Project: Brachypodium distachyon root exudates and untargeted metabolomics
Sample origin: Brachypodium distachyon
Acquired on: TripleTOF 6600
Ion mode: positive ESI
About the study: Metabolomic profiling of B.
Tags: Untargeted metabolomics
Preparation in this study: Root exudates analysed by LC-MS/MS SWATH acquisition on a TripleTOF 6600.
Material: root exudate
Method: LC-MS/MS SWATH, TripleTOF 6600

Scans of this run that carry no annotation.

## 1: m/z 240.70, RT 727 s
91.0529 / 11
103.0535 / 6
105.0682 / 11
115.0525 / 5
117.0556 / 12
119.0475 / 22
120.0788 / 12
130.0633 / 33
132.0791 / 100
133.0821 / 10
147.0420 / 52
148.0441 / 6
148.9598 / 18
163.9835 / 23
165.9814 / 4
178.0849 / 7
196.0596 / 11
218.0300 / 8

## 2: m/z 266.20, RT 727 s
79.0199 / 20
100.0740 / 19
101.9485 / 45
101.9968 / 20
117.0203 / 66
118.9228 / 41
120.0805 / 15
133.9459 / 57
134.9395 / 47
136.9348 / 16
136.9540 / 18
165.9576 / 19
179.9602 / 26
180.9812 / 68
195.9452 / 19
196.0611 / 94
196.9763 / 14
218.0288 / 15
234.0089 / 12
249.9786 / 19
251.9799 / 18
261.1277 / 100

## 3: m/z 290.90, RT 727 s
69.0695 / 13
70.0652 / 6
86.0960 / 100
116.0694 / 10
118.9175 / 10
120.0789 / 17
132.0796 / 6
133.9456 / 11
136.0737 / 14
136.9191 / 10
136.9646 / 12
138.9624 / 6
148.9693 / 7
151.9418 / 8
165.0518 / 10
169.0147 / 10
182.0785 / 9
196.0615 / 22
202.1048 / 8
203.9834 / 7
213.0030 / 6
218.0356 / 30

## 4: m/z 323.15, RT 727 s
70.0645 / 21
72.0801 / 27
86.0954 / 28
116.0690 / 21
120.0790 / 17
127.0840 / 14
129.1000 / 13
132.0995 / 14
142.0844 / 17
152.9433 / 26
163.9830 / 27
170.9147 / 20
172.9110 / 12
175.0832 / 13
179.9610 / 28
187.1057 / 96
196.0609 / 100
213.1209 / 12
218.0303 / 27
234.0072 / 25
249.9789 / 17
251.9790 / 24

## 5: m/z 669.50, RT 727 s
72.0808 / 9
86.0957 / 15
116.0689 / 9
136.0717 / 15
173.1254 / 14
186.1203 / 19
196.0617 / 100
213.1204 / 8
214.1153 / 9
218.0396 / 24
234.0150 / 44
295.1599 / 16
391.1161 / 17
395.1871 / 8
413.0845 / 28
414.0862 / 8
429.0627 / 18
445.0307 / 9
447.0318 / 9
517.2524 / 13
518.2451 / 8
585.3643 / 8

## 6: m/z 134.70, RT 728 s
50.9720 / 33
55.9336 / 11
57.9353 / 10
58.9876 / 100
62.9893 / 95
64.9849 / 8
72.9365 / 28
73.9747 / 14
74.9780 / 38
75.9799 / 13
78.0124 / 11
81.9900 / 31
82.9906 / 62
84.9588 / 14
85.9591 / 13
86.9562 / 10
94.0278 / 8
101.9958 / 11
102.9679 / 9
103.9930 / 8
104.9668 / 13
130.0652 / 9

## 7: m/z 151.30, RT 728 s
55.9333 / 15
57.9340 / 39
59.9293 / 16
61.0097 / 13
62.0166 / 6
62.9887 / 12
71.9283 / 10
72.9363 / 100
74.9352 / 9
87.9049 / 22
100.9107 / 5
102.9282 / 23
102.9879 / 4
116.9064 / 6
117.9121 / 10
119.9145 / 5
120.9234 / 7
132.9395 / 7
135.0263 / 7
135.9246 / 6
135.9468 / 4
137.9405 / 4

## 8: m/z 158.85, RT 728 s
56.9645 / 5
57.9342 / 5
58.0640 / 6
61.0106 / 16
62.0181 / 5
62.9900 / 6
63.9967 / 68
79.0204 / 100
81.0163 / 5
119.9164 / 7

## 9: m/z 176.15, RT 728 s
55.9324 / 10
56.9415 / 11
57.9338 / 11
72.9358 / 7
79.0203 / 25
91.0525 / 11
101.0014 / 91
101.9200 / 9
101.9947 / 7
102.9282 / 13
103.0526 / 16
105.0678 / 19
115.0524 / 14
117.0554 / 22
120.0785 / 8
120.9246 / 6
130.0639 / 100
131.0659 / 9
132.0803 / 75
132.9381 / 7
134.9525 / 41
152.0357 / 7

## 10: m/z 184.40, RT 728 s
56.0483 / 4
63.9970 / 4
79.0203 / 16
84.9571 / 6
91.0524 / 6
100.9888 / 5
101.9964 / 6
102.9118 / 6
102.9678 / 11
103.9384 / 4
108.0277 / 11
117.0198 / 4
118.9989 / 12
130.9512 / 14
174.0046 / 100
175.0046 / 8
179.0005 / 5
181.9520 / 7

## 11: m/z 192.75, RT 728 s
56.0488 / 10
61.0097 / 4
70.0641 / 26
72.9360 / 5
79.0207 / 6
86.0599 / 5
87.0665 / 6
100.0741 / 100
100.9121 / 6
108.0102 / 7
114.0900 / 44
118.9220 / 8
119.9167 / 7
152.0361 / 13
174.0022 / 4
175.0075 / 5
176.0019 / 7
189.9804 / 17

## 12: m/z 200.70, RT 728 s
56.0494 / 12
57.9338 / 50
59.9297 / 19
61.0088 / 11
70.0644 / 17
72.9353 / 17
79.0188 / 26
100.0742 / 74
100.9897 / 14
101.0776 / 56
105.9006 / 13
114.0885 / 19
115.0928 / 19
119.9184 / 31
120.9225 / 40
122.9194 / 14
135.9462 / 79
137.9418 / 29
150.9476 / 10
163.9500 / 30
197.0614 / 100
198.0538 / 58

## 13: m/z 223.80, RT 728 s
61.0106 / 10
70.0649 / 7
79.0206 / 10
86.0961 / 7
100.9896 / 7
103.0052 / 100
104.0069 / 12
105.0026 / 16
114.0886 / 20
116.0701 / 13
120.0788 / 50
121.0826 / 6
127.9659 / 11
128.9440 / 9
130.9585 / 12
142.9892 / 27
146.9935 / 56
147.9927 / 6
148.9902 / 10
174.9494 / 8
196.0598 / 9
205.9547 / 8

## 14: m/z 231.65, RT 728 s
70.0642 / 31
72.0797 / 11
86.0954 / 26
91.0533 / 17
116.0693 / 49
119.0473 / 37
132.0784 / 17
147.0423 / 100
152.9433 / 4
218.1130 / 5

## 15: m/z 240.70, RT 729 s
72.0799 / 4
91.0534 / 17
103.0529 / 5
105.0687 / 9
115.0521 / 5
117.0548 / 10
119.0474 / 42
120.0788 / 11
130.0637 / 30
131.0656 / 4
132.0791 / 92
133.0824 / 10
147.0421 / 100
148.0453 / 13
148.9602 / 18
163.9834 / 21
178.0834 / 6
196.0607 / 10
218.0296 / 7

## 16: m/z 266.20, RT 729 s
79.0199 / 16
100.0734 / 14
101.9482 / 31
101.9961 / 14
117.0198 / 52
118.9229 / 34
120.0794 / 12
133.9464 / 34
134.9387 / 37
136.9343 / 9
136.9530 / 12
165.9576 / 12
179.9593 / 19
180.9802 / 46
195.9427 / 15
196.0611 / 75
196.9729 / 10
218.0282 / 19
234.0057 / 12
249.9762 / 12
251.9787 / 13
261.1267 / 100

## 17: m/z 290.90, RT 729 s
69.0693 / 13
70.0645 / 8
86.0957 / 100
100.0735 / 8
116.0683 / 10
118.9224 / 8
120.0787 / 24
132.0783 / 9
133.9464 / 15
134.9402 / 8
136.0731 / 16
136.9188 / 12
136.9642 / 12
148.9682 / 9
151.9409 / 11
165.0519 / 11
169.0144 / 13
182.0768 / 9
196.0609 / 29
203.9833 / 14
205.9826 / 11
218.0350 / 40

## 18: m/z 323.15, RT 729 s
70.0648 / 18
72.0800 / 12
86.0961 / 24
100.0741 / 9
114.0896 / 10
116.0693 / 17
120.0789 / 15
129.1010 / 9
132.0984 / 10
152.9433 / 20
163.9840 / 22
170.9146 / 13
173.1259 / 11
179.9618 / 18
187.1054 / 30
196.0617 / 100
202.9656 / 9
218.0307 / 23
234.0065 / 21
249.9789 / 14
250.0438 / 9
251.9796 / 20

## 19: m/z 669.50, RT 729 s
72.0805 / 12
86.0956 / 13
136.0726 / 18
152.0538 / 9
173.1255 / 25
186.1207 / 41
196.0618 / 100
201.1205 / 10
213.1197 / 11
214.1166 / 17
218.0396 / 25
234.0152 / 45
295.1613 / 12
301.1096 / 9
382.1861 / 9
391.1184 / 18
395.1866 / 16
413.0844 / 30
429.0634 / 19
445.0308 / 9
517.2518 / 24
518.2504 / 10

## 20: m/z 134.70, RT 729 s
50.9720 / 37
55.9337 / 10
57.9341 / 13
58.9877 / 100
61.0095 / 11
62.0158 / 8
62.9893 / 92
72.9366 / 31
73.9737 / 10
74.9772 / 35
75.9785 / 14
78.0122 / 14
81.9894 / 24
82.9910 / 56
84.9581 / 17
85.9606 / 9
86.9571 / 11
94.0292 / 8
101.9951 / 10
102.9680 / 8
102.9957 / 8
104.9646 / 9

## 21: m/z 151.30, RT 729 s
55.9332 / 15
57.9339 / 37
59.9290 / 15
61.0098 / 9
61.9271 / 5
62.0185 / 7
62.9896 / 13
71.9287 / 10
72.9360 / 100
74.9352 / 8
78.0141 / 5
87.9063 / 17
102.9284 / 19
102.9883 / 6
116.9056 / 7
117.9154 / 10
118.9054 / 5
124.0045 / 5
132.9372 / 6
135.0289 / 6
135.9226 / 5
137.9399 / 5

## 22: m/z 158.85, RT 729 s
56.9632 / 5
57.9340 / 5
58.0652 / 6
61.0096 / 15
62.0175 / 5
62.9893 / 5
63.9976 / 59
79.0209 / 100
81.0161 / 5
102.9276 / 4
119.9164 / 8
124.0046 / 7

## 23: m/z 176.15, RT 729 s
55.9333 / 8
56.9417 / 11
57.9331 / 9
70.0647 / 8
72.9356 / 14
77.0359 / 9
79.0206 / 24
91.0542 / 9
101.0010 / 96
101.9195 / 11
102.9277 / 8
103.0515 / 13
105.0677 / 12
115.0532 / 8
117.0549 / 28
120.0773 / 10
130.0632 / 100
131.0676 / 10
132.0785 / 62
132.9382 / 6
134.9538 / 39
152.0374 / 17

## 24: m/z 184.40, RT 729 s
57.9333 / 6
70.0649 / 7
79.0198 / 26
84.9578 / 7
91.0526 / 9
100.9872 / 9
101.9950 / 11
102.9126 / 6
102.9683 / 14
102.9995 / 5
103.9392 / 6
104.9296 / 5
108.0277 / 16
117.0186 / 6
118.9982 / 20
119.0480 / 5
130.9505 / 26
134.9460 / 6
174.0033 / 100
175.0081 / 10
178.9997 / 9
181.9526 / 8

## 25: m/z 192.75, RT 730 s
56.0493 / 12
57.0562 / 4
61.0104 / 4
70.0642 / 23
72.9362 / 7
79.0200 / 6
86.0588 / 5
87.0683 / 5
100.0743 / 100
100.9122 / 6
108.0104 / 7
114.0893 / 48
118.9223 / 9
119.9173 / 5
152.0363 / 16
174.0043 / 6
175.0053 / 5
176.0019 / 5
189.9808 / 12

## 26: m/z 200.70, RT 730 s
56.0484 / 13
57.9340 / 41
59.9294 / 14
61.0095 / 12
70.0649 / 21
72.9359 / 15
79.0201 / 20
100.0740 / 88
101.0771 / 56
105.9005 / 12
114.0888 / 18
115.0929 / 12
119.9170 / 38
120.9226 / 45
121.9123 / 14
122.9189 / 19
135.9452 / 78
136.0571 / 12
137.9403 / 35
163.9511 / 23
197.0667 / 100
198.0594 / 66

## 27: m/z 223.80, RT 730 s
70.0637 / 9
79.0215 / 18
86.0943 / 7
87.9812 / 8
103.0045 / 100
104.0057 / 17
105.0020 / 16
114.0893 / 49
116.0693 / 17
120.0789 / 72
127.9675 / 10
128.9429 / 10
130.9592 / 15
142.9875 / 24
146.9932 / 76
147.9948 / 8
148.9918 / 10
174.0029 / 8
174.9483 / 10
196.0616 / 15
205.9519 / 9
218.0294 / 14

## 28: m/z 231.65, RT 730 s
70.0644 / 19
72.0798 / 8
86.0959 / 15
91.0536 / 18
116.0692 / 31
119.0477 / 38
132.0779 / 11
147.0422 / 100
218.1122 / 5

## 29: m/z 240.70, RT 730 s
72.0801 / 4
91.0540 / 17
105.0687 / 6
117.0557 / 7
119.0481 / 38
120.0786 / 7
130.0634 / 19
132.0791 / 58
133.0831 / 6
147.0425 / 100
148.0460 / 12
148.9612 / 10
163.9832 / 12
196.0604 / 6

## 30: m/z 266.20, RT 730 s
79.0201 / 14
100.0748 / 14
101.9492 / 36
101.9970 / 14
114.0899 / 14
117.0204 / 61
118.9222 / 31
118.9451 / 12
133.9459 / 35
134.9396 / 37
136.9335 / 13
136.9537 / 16
165.9566 / 12
179.9595 / 19
180.9813 / 54
195.9465 / 13
196.0607 / 86
196.9738 / 11
218.0286 / 25
234.0064 / 20
249.9785 / 15
261.1269 / 100

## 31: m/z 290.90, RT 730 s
69.0693 / 15
86.0957 / 100
116.0686 / 17
118.9232 / 15
120.0791 / 36
132.0794 / 17
133.9459 / 21
135.9464 / 14
136.0728 / 18
136.9188 / 23
136.9657 / 21
148.9684 / 16
151.9404 / 15
166.0833 / 13
169.0136 / 19
174.9478 / 14
196.0601 / 43
199.0530 / 13
203.9840 / 27
205.9828 / 18
216.0505 / 16
218.0348 / 72

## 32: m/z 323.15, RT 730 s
70.0645 / 13
72.0805 / 8
86.0957 / 23
100.0744 / 8
114.0895 / 12
116.0689 / 14
120.0789 / 15
152.9431 / 15
163.9838 / 17
170.9154 / 11
172.0350 / 9
173.1263 / 10
179.9611 / 15
187.1036 / 12
196.0615 / 100
197.0647 / 8
214.0735 / 10
218.0305 / 20
234.0085 / 16
249.9793 / 10
250.0482 / 10
251.9803 / 17

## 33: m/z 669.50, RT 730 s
72.0804 / 14
120.0790 / 10
136.0731 / 20
166.0840 / 10
169.0939 / 10
173.1260 / 28
186.1204 / 61
196.0615 / 100
201.1199 / 12
213.1198 / 15
214.1165 / 26
218.0396 / 27
234.0148 / 46
235.1406 / 11
382.1850 / 11
391.1165 / 17
395.1856 / 24
413.0846 / 32
429.0624 / 19
499.2400 / 11
517.2523 / 36
518.2509 / 12

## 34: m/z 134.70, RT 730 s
50.9721 / 29
55.9341 / 9
57.9341 / 10
58.9877 / 100
61.0097 / 8
62.0175 / 8
62.9894 / 86
72.9365 / 24
73.9739 / 10
74.9777 / 36
75.9792 / 13
78.0119 / 9
81.9895 / 21
82.9907 / 56
84.9582 / 9
85.9624 / 9
86.9554 / 7
101.9964 / 13
102.9681 / 8
102.9953 / 8
103.9940 / 7
104.9653 / 8

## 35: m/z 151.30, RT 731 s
55.9335 / 16
57.9339 / 33
59.9293 / 17
61.0097 / 13
61.9257 / 5
62.0167 / 6
62.9891 / 16
71.9276 / 6
72.9367 / 100
74.9356 / 8
84.0422 / 6
87.9061 / 17
100.9118 / 6
102.9276 / 27
102.9858 / 10
116.9055 / 7
117.9149 / 11
120.9208 / 6
132.9388 / 7
135.0279 / 8
135.9234 / 6
137.9413 / 8

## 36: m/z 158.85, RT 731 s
56.9637 / 6
57.9341 / 5
58.0649 / 6
58.9874 / 4
61.0106 / 17
62.0186 / 6
62.9882 / 8
63.9972 / 55
79.0202 / 100
81.0154 / 5
119.9170 / 5
124.0060 / 10

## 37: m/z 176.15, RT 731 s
55.9328 / 8
56.9413 / 9
57.9336 / 8
58.9865 / 8
72.9356 / 8
79.0200 / 26
91.0526 / 9
101.0022 / 100
101.9217 / 7
101.9963 / 11
102.9258 / 10
103.0514 / 10
105.0666 / 12
115.0523 / 9
117.0551 / 21
120.0793 / 8
130.0630 / 78
131.0665 / 7
132.0787 / 68
134.9556 / 35
152.0374 / 24
168.0099 / 11

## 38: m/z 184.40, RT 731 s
56.0484 / 6
57.9341 / 7
61.0103 / 6
79.0201 / 27
84.9583 / 8
91.0521 / 9
100.9880 / 11
101.9967 / 11
102.9119 / 5
102.9684 / 13
102.9964 / 5
103.9407 / 9
108.0279 / 16
117.0213 / 5
118.9998 / 12
130.9492 / 21
135.9461 / 5
168.0072 / 9
174.0045 / 100
175.0073 / 12
179.0021 / 7
181.9532 / 7

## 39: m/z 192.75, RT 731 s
56.0495 / 10
61.0092 / 6
70.0643 / 22
72.9355 / 6
79.0211 / 5
87.0668 / 5
100.0749 / 100
100.9129 / 6
108.0098 / 6
114.0901 / 55
118.9223 / 8
119.9163 / 6
152.0354 / 16
174.0052 / 6
176.0000 / 5
189.9821 / 11

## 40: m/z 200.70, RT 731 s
56.0497 / 17
57.9342 / 34
59.9290 / 13
70.0646 / 18
72.9357 / 16
79.0203 / 26
100.0732 / 75
101.0765 / 51
114.0874 / 29
115.0907 / 17
119.9159 / 24
120.9227 / 42
121.9099 / 17
122.9175 / 16
135.9450 / 57
136.0561 / 13
137.9407 / 26
163.9518 / 21
165.9451 / 15
174.0045 / 17
197.0671 / 100
198.0560 / 54

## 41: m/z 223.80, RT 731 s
61.0094 / 7
79.0204 / 16
100.9884 / 7
103.0044 / 100
103.0523 / 7
104.0066 / 14
105.0027 / 17
114.0908 / 88
116.0673 / 14
120.0787 / 72
127.9662 / 12
128.9422 / 13
130.9572 / 14
142.9888 / 22
146.9931 / 64
147.9948 / 12
148.9915 / 9
174.0059 / 13
174.9497 / 9
196.0582 / 15
205.9533 / 12
218.0283 / 13

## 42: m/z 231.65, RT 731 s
70.0645 / 13
72.0802 / 7
86.0957 / 11
91.0537 / 14
116.0689 / 19
119.0477 / 34
132.0792 / 9
147.0428 / 100
218.1147 / 5

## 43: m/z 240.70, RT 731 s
91.0539 / 16
105.0680 / 5
117.0557 / 6
119.0479 / 40
120.0790 / 5
130.0636 / 15
132.0792 / 45
133.0815 / 4
147.0426 / 100
148.0460 / 11
148.9602 / 7
163.9832 / 10
196.0614 / 5
218.1148 / 5

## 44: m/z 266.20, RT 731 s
79.0198 / 19
100.0748 / 18
101.9488 / 37
101.9970 / 14
114.0899 / 17
117.0206 / 63
118.9225 / 32
133.9460 / 42
134.9389 / 41
136.9351 / 15
136.9520 / 21
165.9573 / 20
179.9601 / 21
180.9807 / 51
182.0620 / 15
195.9454 / 14
196.0616 / 100
196.9734 / 16
218.0291 / 38
234.0074 / 28
249.9774 / 13
261.1275 / 94

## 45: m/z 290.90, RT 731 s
86.0957 / 77
114.0906 / 21
116.0687 / 22
118.9222 / 22
120.0791 / 62
132.0780 / 27
133.9457 / 34
134.9411 / 22
135.9462 / 24
136.9209 / 31
136.9650 / 25
148.9684 / 28
151.9411 / 24
159.0887 / 24
168.9146 / 26
169.0135 / 30
196.0610 / 73
199.0537 / 24
203.9852 / 52
205.9823 / 37
216.0503 / 23
218.0340 / 100

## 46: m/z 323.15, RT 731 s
70.0646 / 13
86.0957 / 23
114.0901 / 13
116.0691 / 13
120.0787 / 20
152.9426 / 12
163.9839 / 13
170.9150 / 9
172.0362 / 8
173.1254 / 9
179.9607 / 14
187.1065 / 9
196.0619 / 100
197.0648 / 9
203.9844 / 8
214.0719 / 9
216.0532 / 9
218.0328 / 20
234.0068 / 15
249.9776 / 10
250.0460 / 12
251.9810 / 14

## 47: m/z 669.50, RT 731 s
72.0803 / 15
120.0791 / 14
136.0724 / 18
141.1002 / 12
166.0843 / 14
169.0944 / 13
173.1259 / 27
186.1204 / 69
196.0616 / 100
213.1208 / 17
214.1167 / 29
218.0392 / 28
234.0156 / 46
283.0981 / 12
301.1099 / 13
391.1179 / 13
395.1864 / 28
413.0849 / 30
429.0619 / 18
499.2407 / 13
517.2531 / 44
518.2543 / 12

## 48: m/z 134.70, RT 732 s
50.9723 / 34
55.9339 / 11
57.9346 / 10
58.9878 / 100
61.0104 / 9
62.0181 / 10
62.9893 / 97
72.9367 / 28
73.9729 / 10
74.9761 / 38
75.9800 / 12
78.0130 / 11
81.9897 / 26
82.9909 / 59
84.9589 / 13
85.9609 / 13
86.9564 / 9
101.9967 / 13
102.9672 / 12
102.9953 / 9
103.9936 / 8
104.9648 / 9

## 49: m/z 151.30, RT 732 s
55.9334 / 14
57.9337 / 29
59.9299 / 13
61.0100 / 8
61.9273 / 5
62.0178 / 5
62.9880 / 11
70.9397 / 5
71.9281 / 7
72.9364 / 100
74.9360 / 10
84.0440 / 5
87.9044 / 13
100.9125 / 5
102.9274 / 25
102.9847 / 7
116.9068 / 8
117.9131 / 7
120.9200 / 5
132.9387 / 7
135.0266 / 5
135.9246 / 5

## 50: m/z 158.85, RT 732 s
56.9645 / 8
57.9334 / 5
58.0646 / 8
58.9867 / 6
61.0100 / 15
62.0168 / 6
62.9896 / 6
63.9972 / 63
79.0202 / 100
100.9879 / 4
102.9285 / 4
108.0159 / 6
116.9674 / 6
119.9160 / 5
124.0073 / 10

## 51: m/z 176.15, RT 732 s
55.9347 / 14
56.9411 / 10
57.9342 / 13
70.0645 / 8
72.9364 / 18
77.0376 / 9
79.0209 / 40
101.0020 / 100
101.9210 / 12
101.9968 / 11
102.9280 / 12
103.0517 / 18
105.0685 / 19
115.0531 / 10
117.0545 / 23
130.0624 / 78
131.0669 / 8
132.0779 / 43
132.9383 / 9
134.9542 / 44
152.0340 / 39
168.0081 / 14

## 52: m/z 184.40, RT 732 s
56.0494 / 7
57.9349 / 7
61.0098 / 7
69.0698 / 9
79.0200 / 27
84.9574 / 7
91.0513 / 6
100.9890 / 18
101.9954 / 11
102.9126 / 6
102.9680 / 12
104.9291 / 6
108.0275 / 14
118.9991 / 18
130.9514 / 20
136.0720 / 6
139.9932 / 6
168.0073 / 11
174.0046 / 100
175.0063 / 13
179.0019 / 8
181.9514 / 6

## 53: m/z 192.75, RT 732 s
56.0492 / 9
61.0099 / 4
70.0647 / 20
72.9358 / 6
79.0202 / 5
87.0657 / 5
100.0746 / 100
100.9129 / 4
108.0096 / 7
114.0898 / 51
118.9223 / 8
119.9172 / 4
152.0364 / 16
175.0065 / 4
189.9806 / 11

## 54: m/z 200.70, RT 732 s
56.0484 / 12
57.9342 / 41
59.9283 / 12
70.0648 / 24
72.9358 / 18
79.0197 / 24
100.0752 / 100
100.9884 / 11
101.0777 / 40
114.0895 / 17
115.0918 / 18
119.9150 / 26
120.9230 / 34
122.9183 / 14
135.9468 / 47
136.0583 / 21
137.9420 / 18
163.9502 / 25
165.9472 / 10
174.0031 / 10
197.0643 / 84
198.0586 / 59

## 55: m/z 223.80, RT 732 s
61.0098 / 6
62.0175 / 6
79.0201 / 9
100.0739 / 7
103.0052 / 100
104.0051 / 11
105.0020 / 19
114.0893 / 73
116.0693 / 13
120.0793 / 61
127.9662 / 7
128.9460 / 14
130.9599 / 15
136.0559 / 6
142.9898 / 18
146.9935 / 50
147.9949 / 9
148.9896 / 9
174.0026 / 11
196.0635 / 13
205.9523 / 11
218.0283 / 9

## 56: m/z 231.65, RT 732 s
70.0644 / 14
72.0799 / 8
86.0954 / 12
91.0533 / 16
116.0696 / 19
119.0479 / 38
132.0793 / 8
147.0425 / 100
218.1170 / 5

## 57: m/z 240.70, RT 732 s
72.0804 / 4
91.0535 / 17
105.0681 / 5
117.0552 / 4
119.0478 / 41
120.0788 / 5
130.0631 / 13
132.0793 / 42
133.0822 / 4
147.0426 / 100
148.0450 / 11
148.9606 / 11
163.9839 / 14
196.0626 / 6

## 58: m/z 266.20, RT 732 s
79.0200 / 17
100.0751 / 20
101.9486 / 32
114.0904 / 20
117.0205 / 43
118.9223 / 31
133.9462 / 37
134.9387 / 42
136.0597 / 13
136.9342 / 18
136.9526 / 19
138.0742 / 13
144.0785 / 10
179.9612 / 18
180.9812 / 43
182.0633 / 18
195.9452 / 13
196.0620 / 100
218.0324 / 38
234.0072 / 33
251.9789 / 15
261.1284 / 63

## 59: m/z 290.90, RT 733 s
70.0647 / 20
86.0954 / 51
96.0792 / 23
114.0896 / 24
118.9214 / 21
120.0788 / 60
132.0792 / 33
133.9458 / 34
136.9188 / 30
136.9652 / 28
148.9674 / 20
151.9420 / 25
159.0898 / 28
168.9146 / 32
169.0139 / 31
196.0612 / 75
199.0529 / 26
203.9840 / 65
205.9830 / 49
213.0035 / 21
216.0512 / 28
218.0349 / 100

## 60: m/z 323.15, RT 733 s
70.0649 / 11
86.0962 / 23
114.0900 / 11
116.0689 / 11
120.0793 / 39
132.0998 / 8
152.9427 / 11
163.9836 / 12
166.0848 / 18
172.0354 / 8
173.0910 / 10
179.9614 / 13
187.1061 / 8
196.0614 / 100
203.9848 / 13
214.0714 / 11
216.0526 / 8
218.0329 / 21
234.0070 / 12
249.9789 / 9
250.0476 / 11
251.9819 / 15
